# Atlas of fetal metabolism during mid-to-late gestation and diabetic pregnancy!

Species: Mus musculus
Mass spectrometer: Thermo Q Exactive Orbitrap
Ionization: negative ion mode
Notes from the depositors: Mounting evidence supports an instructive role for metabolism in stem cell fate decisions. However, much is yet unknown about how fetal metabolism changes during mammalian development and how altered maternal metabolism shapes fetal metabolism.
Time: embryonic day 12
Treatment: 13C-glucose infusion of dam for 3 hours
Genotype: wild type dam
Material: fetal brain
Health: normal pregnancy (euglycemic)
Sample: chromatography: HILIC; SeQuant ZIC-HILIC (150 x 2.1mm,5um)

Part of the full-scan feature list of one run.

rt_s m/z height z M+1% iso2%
314 399.0811 2.3e5 - - -
314 221.0184 2.2e5 - - -
314 158.0273 1.6e5 - - -
314 99.0070 1.3e5 - - -
314 410.1240 1.2e5 1 14 -
314 303.0103 1.1e5 - - -
314 159.0308 9.9e4 - - -
314 389.0476 9.4e4 - - -
314 199.0271 8.4e4 - - -
314 421.0631 6.7e4 - - -
314 380.9873 5.1e4 - - -
314 390.0792 4.7e4 - - -
314 265.0086 4.5e4 - - -
314 187.0596 4.3e4 - - -
314 160.0341 4.3e4 - - -
314 225.0328 4.0e4 - - -
314 317.0169 3.7e4 - - -
314 420.1264 3.1e4 - - -
314 94.9688 3.0e4 - - -
314 302.0140 2.5e4 - - -
314 114.0374 1.9e4 - - -
314 115.0408 1.9e4 - - -
314 379.9910 1.8e4 - - -
314 76.0106 1.3e4 - - -
318 182.9350 1.2e5 - - -
318 113.0341 8.4e4 - - -
318 198.9639 5.2e4 - - -
318 199.0697 5.1e4 - - -
318 349.0507 4.7e4 - - -
318 129.0124 4.0e4 - - -
318 184.9512 3.0e4 - - -
318 261.0113 2.8e4 - - -
318 129.0222 2.5e4 - - -
318 236.9924 2.5e4 - - -
318 350.0542 2.3e4 - - -
318 121.0491 2.0e4 - - -
318 221.0589 1.5e4 - - -
318 407.0671 1.2e4 - - -
321 190.9897 1.3e5 - - -
321 371.9730 1.0e5 - - -
321 191.0110 1.0e5 - - -
321 191.0092 9.8e4 - - -
321 190.9471 8.7e4 - - -
321 391.0312 7.5e4 - - -
321 129.0018 6.8e4 - - -
321 128.9784 4.3e4 - - -
321 261.0049 4.0e4 - - -
321 190.9824 3.5e4 - - -
321 365.0347 3.4e4 - - -
321 413.0451 3.4e4 - - -
321 412.1080 3.4e4 - - -
321 217.0145 3.2e4 - - -
321 184.9891 2.9e4 - - -
321 450.9784 2.4e4 - - -
321 330.9891 2.1e4 - - -
321 191.0027 1.8e4 - - -
321 632.1701 1.7e4 - - -
321 326.9824 1.6e4 - - -
321 298.0225 1.3e4 - - -
324 242.0771 1.6e5 1 12 -
324 171.0649 1.2e5 - - -
324 213.0004 7.0e4 - - -
324 402.1060 4.0e4 - - -
324 363.0730 3.9e4 - - -
324 381.0297 3.2e4 - - -
324 388.0797 3.0e4 - - -
324 363.1047 2.5e4 - - -
324 166.0779 2.5e4 - - -
324 221.0805 2.3e4 - - -
324 275.0012 2.2e4 - - -
324 185.0434 2.0e4 - - -
324 220.1457 1.8e4 - - -
324 199.0596 1.8e4 - - -
324 252.9931 1.8e4 - - -
324 127.0385 1.6e4 - - -
324 382.0611 1.3e4 - - -
324 392.1661 1.3e4 - - -
327 293.9962 1.7e5 - - -
327 146.0807 1.6e5 - - -
327 191.0883 1.0e5 - - -
327 190.9500 9.6e4 - - -
327 182.8988 8.4e4 - - -
327 443.1055 6.8e4 - - -
327 129.0567 5.5e4 - - -
327 166.0290 3.1e4 - - -
327 129.0372 3.0e4 - - -
327 184.8948 2.7e4 - - -
327 279.0975 2.2e4 - - -
327 94.9551 2.1e4 - - -
327 433.1920 2.1e4 - - -
327 223.0270 1.8e4 - - -
327 250.9855 1.7e4 - - -
327 93.0437 1.7e4 - - -
327 251.0027 1.4e4 - - -
330 191.0454 8.2e4 - - -
330 435.0875 6.5e4 - - -
330 116.0564 6.4e4 - - -
330 390.9799 4.6e4 - - -
330 129.0331 3.9e4 - - -
330 116.0660 3.8e4 - - -
